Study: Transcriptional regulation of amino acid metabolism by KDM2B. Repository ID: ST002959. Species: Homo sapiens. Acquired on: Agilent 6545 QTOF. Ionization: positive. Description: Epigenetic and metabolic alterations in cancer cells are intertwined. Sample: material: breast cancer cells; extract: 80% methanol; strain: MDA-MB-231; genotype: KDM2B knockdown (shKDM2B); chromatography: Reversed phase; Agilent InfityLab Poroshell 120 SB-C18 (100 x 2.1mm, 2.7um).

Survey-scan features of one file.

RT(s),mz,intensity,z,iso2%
936,241.2263,6.6e5,-,-
936,417.3473,2.7e5,-,-
936,101.0963,2.0e5,-,-
936,301.1402,1.8e5,-,-
937,323.2323,1.1e6,-,-
937,136.1117,2.8e5,-,-
937,267.2674,2.8e5,-,-
937,130.9626,2.5e5,-,-
937,352.2464,2.0e5,-,-
937,314.2681,1.8e5,-,-
937,288.2523,1.1e6,-,-
937,290.2314,8.6e5,-,-
937,104.1071,4.8e5,-,-
937,150.0264,3.8e5,-,-
937,117.1022,3.2e5,-,-
937,386.2322,2.7e5,-,-
937,362.2533,2.5e5,-,-
937,335.1240,1.6e5,-,-
939,245.1935,1.8e5,-,-
939,251.1383,3.5e5,-,-
939,284.2577,2.2e5,-,-
939,197.1894,1.9e5,-,-
940,306.1933,1.4e6,-,-
940,352.2587,1.1e6,1,-
940,407.1255,1.0e6,1,-
940,366.2628,2.8e5,-,-
940,117.0910,2.7e5,-,-
940,380.2411,2.7e5,-,-
940,207.1737,2.6e5,-,-
940,391.1526,2.4e5,-,-
940,270.2421,2.1e5,-,-
941,325.3203,9.7e5,1,-
941,264.1952,6.4e5,-,-
941,136.0613,2.1e5,-,-
942,269.2467,1.0e6,-,-
943,284.2942,5.3e5,-,-
943,507.1429,4.6e5,1,-
943,317.3035,1.7e5,-,-
943,289.2362,1.6e5,-,-
944,274.2365,4.9e5,1,-
